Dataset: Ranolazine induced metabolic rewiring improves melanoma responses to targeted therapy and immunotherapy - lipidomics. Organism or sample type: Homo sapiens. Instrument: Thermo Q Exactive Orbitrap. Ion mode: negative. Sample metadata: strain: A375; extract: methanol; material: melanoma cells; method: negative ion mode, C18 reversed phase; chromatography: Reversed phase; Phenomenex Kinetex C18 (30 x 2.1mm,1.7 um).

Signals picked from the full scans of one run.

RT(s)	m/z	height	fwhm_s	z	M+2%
92	457.2812	1.1e4	22	-	-
92	339.1815	9.4e3	6	-	-
92	533.2969	8.6e3	9	-	-
92	355.2130	8.1e3	6	-	-
92	417.1924	7.6e3	7	-	-
92	515.2862	7.6e3	5	-	-
92	369.2649	6.6e3	3	-	-
93	191.1072	2.5e4	47	-	-
93	351.1202	1.6e4	12	-	-
93	313.2025	1.2e4	46	-	-
93	501.2709	9.1e3	19	-	-
93	221.0817	8.7e3	19	-	-
93	282.2443	7.3e3	4	-	-
93	242.1842	2.1e4	35	-	-
93	521.1824	1.4e4	2	-	-
93	473.2184	1.1e4	6	-	-
93	441.2498	9.2e3	4	-	-
93	167.1434	8.8e3	19	-	-
93	593.1227	8.7e3	3	-	-
93	176.0823	7.3e3	4	-	-
93	237.9736	1.7e4	11	-	-
93	339.1199	1.6e4	10	-	-
94	500.6581	9.9e4	4	2	-
94	283.2809	7.0e3	19	-	-
94	389.2553	1.5e4	2	-	-
94	443.2654	8.7e3	12	-	-
94	299.1140	8.6e3	7	-	-
94	249.1497	8.4e3	3	-	-
94	132.9223	7.9e3	4	-	-
95	395.2442	2.6e4	4	-	-
95	329.2338	2.4e4	77	-	-
95	241.1809	1.3e5	44	-	-
95	387.1667	9.2e3	3	-	-
95	391.1978	8.9e3	16	-	-
95	182.9207	7.5e3	6	-	-
95	461.2760	7.2e3	6	-	-
95	403.2340	6.9e3	2	-	-
96	392.9770	1.8e4	4	-	-
96	289.0872	1.2e4	12	-	-
96	237.9782	8.4e3	2	-	-
96	489.2345	7.3e3	3	-	-
96	212.1290	7.2e3	5	-	-
96	506.9899	2.3e4	3	-	-
96	442.9938	2.0e4	3	-	-
96	534.9849	2.0e4	4	-	-
96	393.9632	8.7e3	6	-	-
96	431.1928	8.6e3	12	-	-
96	231.1239	7.5e3	4	-	-
96	176.8583	7.2e3	4	-	-
96	212.1371	6.1e3	4	-	-
96	525.2502	5.4e4	16	1	-
96	537.6659	4.2e4	3	2	-
96	173.8817	1.0e4	10	-	-
96	163.0756	1.0e4	40	-	-
96	429.2497	9.6e3	26	-	-
96	167.1070	8.3e3	12	-	-
96	367.2492	7.9e3	8	-	-
96	255.2152	7.7e3	7	-	-
96	309.1713	7.3e3	13	-	-
96	251.2018	7.3e3	3	-	-
97	525.6658	1.6e5	3	2	-
97	401.3024	5.8e4	16	1	-
97	198.8640	7.3e3	9	-	-
97	286.2109	7.2e3	2	-	-
97	197.9060	9.2e3	12	-	-
97	445.2813	9.2e3	5	-	-
97	221.1545	7.8e3	10	-	-
97	329.1246	7.8e3	3	-	-
97	165.0549	7.2e3	3	-	-
98	375.1664	1.2e4	23	-	-
98	455.2657	9.7e3	2	-	-
98	259.0825	9.0e3	7	-	-
98	281.1398	8.6e3	15	-	-
98	513.6656	6.1e4	6	2	-
98	307.0780	1.5e4	16	-	-
98	373.2235	9.2e3	21	-	-
98	471.2966	7.6e3	4	-	-
99	399.2392	9.7e3	17	-	-
99	228.1604	8.9e3	20	-	-
99	197.0928	8.9e3	4	-	-
99	521.1821	5.5e4	4	1	-
99	325.0787	2.0e4	6	-	-
99	238.9126	1.7e4	65	-	-
99	309.1537	1.3e4	10	-	-
99	325.2024	1.2e4	24	-	-
99	413.2185	1.1e4	27	-	-
99	355.2130	9.7e3	5	-	-
99	243.0875	8.5e3	44	-	-
99	350.1258	1.2e4	10	-	-
99	312.2265	1.2e4	30	-	-
99	403.2340	8.5e3	2	-	-
99	228.1686	7.9e3	2	-	-
99	251.1292	7.6e3	2	-	-
100	255.2470	1.9e4	40	-	-
100	251.0598	8.9e3	13	-	-
100	519.2812	8.1e3	9	-	-
100	507.6659	2.4e4	4	-	-
100	719.3450	1.6e4	8	-	-
100	517.3021	1.1e4	18	-	-
101	538.6734	9.3e4	3	2	-
101	570.0692	3.4e4	3	-	-
101	309.2074	1.8e4	44	-	-
101	512.0441	1.4e4	2	-	-
101	572.0660	1.2e4	3	-	-
101	397.2236	9.1e3	6	-	-
101	492.0579	1.0e5	3	1	-
101	381.0471	5.9e4	3	1	28
101	510.0473	4.1e4	2	-	-
101	646.0545	3.5e4	2	-	-
101	256.2000	3.4e4	26	-	-
101	573.0431	3.1e4	3	-	-
101	572.0976	2.6e4	3	-	-
101	587.9906	2.6e4	2	-	-
101	788.5461	1.9e4	39	-	-
101	664.0277	1.8e4	2	-	-
101	234.9711	1.5e4	8	-	-
101	586.0434	1.4e4	2	-	-
101	385.2964	1.4e4	19	-	-
101	666.0256	1.3e4	2	-	-
101	457.2450	1.2e4	42	-	-
101	231.9435	1.1e4	18	-	-
101	361.2236	9.9e3	8	-	-
101	441.2497	9.0e3	5	-	-
101	270.1642	8.8e3	72	-	-
102	606.0015	6.2e4	4	1	47
102	194.0817	5.5e4	17	-	-
102	404.1508	2.3e4	11	-	-
102	617.2741	1.2e4	5	-	-
102	303.1453	1.2e4	33	-	-
102	305.1611	9.0e3	4	-	-
102	148.0758	8.8e3	4	-	-
102	389.2553	1.7e4	17	-	-
102	501.2712	1.4e4	11	-	-
102	369.3012	1.1e4	5	-	-
102	211.9190	1.1e4	21	-	-
102	168.0658	1.0e4	6	-	-
102	369.1923	1.0e4	11	-	-
102	139.0390	9.9e3	13	-	-
103	243.1966	2.6e4	34	-	-
103	433.2446	1.2e4	33	-	-
103	253.1083	1.2e4	13	-	-
103	235.1339	1.0e4	57	-	-
103	431.3016	1.0e4	4	-	-
103	299.0268	9.9e3	5	-	-
103	503.2864	8.0e3	4	-	-
103	172.1416	4.5e4	71	-	-
103	443.2658	1.2e4	9	-	-
103	361.1873	1.1e4	3	-	-
103	517.2654	1.0e4	5	-	-
103	255.2467	1.7e4	4	-	-
103	158.0814	1.2e4	24	-	-
103	401.2547	1.1e4	24	-	-
104	526.6733	5.1e4	5	2	-
104	325.2387	2.5e4	53	-	-
104	325.1662	9.7e3	24	-	-
105	277.1846	1.7e4	8	-	-
105	522.1851	7.9e3	2	-	-
105	489.2501	1.5e4	10	-	-
105	348.2758	1.2e4	7	-	-
105	255.2152	8.2e3	8	-	-
105	220.9600	7.2e3	4	-	-
105	399.2755	2.1e4	21	-	-
105	367.0458	1.7e4	2	-	-
105	237.9738	1.4e4	12	-	-
105	399.3117	1.1e4	4	-	-
105	415.3067	1.0e4	4	-	-
105	151.0867	9.9e3	6	-	-
105	642.3294	9.7e3	3	-	-
105	501.3073	8.9e3	2	-	-
106	307.1919	2.2e4	5	-	-
106	383.2444	1.3e4	30	-	-
106	314.2423	1.2e4	25	-	-
106	235.9639	9.6e3	4	-	-
106	502.0816	5.3e4	3	1	35
106	152.0343	1.0e4	11	-	-
106	208.0976	1.0e4	3	-	-
106	405.2134	8.3e3	7	-	-
107	255.2448	1.8e4	23	-	-
107	1030.3555	1.4e4	2	-	-
107	275.1692	1.1e4	3	-	-
107	315.2543	5.7e4	18	1	-
107	405.2863	4.4e4	13	-	-
107	323.1690	1.4e4	10	-	-
107	137.0597	1.3e4	52	-	-
107	178.0979	1.1e4	8	-	-
107	237.1496	1.1e4	56	-	-
107	517.3019	1.0e4	6	-	-
107	346.0561	9.3e3	6	-	-
108	539.6813	3.7e4	4	2	-
108	361.1872	9.7e3	3	-	-
108	279.1639	4.3e4	5	-	-
108	237.9781	1.1e4	3	-	-
109	267.1969	1.7e5	18	1	-
109	297.0474	5.0e4	6	-	-
109	412.3185	1.3e4	2	-	-
109	383.2083	9.4e3	4	-	-
109	164.0821	9.3e3	3	-	-
109	239.0672	8.0e3	3	-	-
109	313.0789	8.6e4	4	1	12
109	429.2497	1.0e4	9	-	-
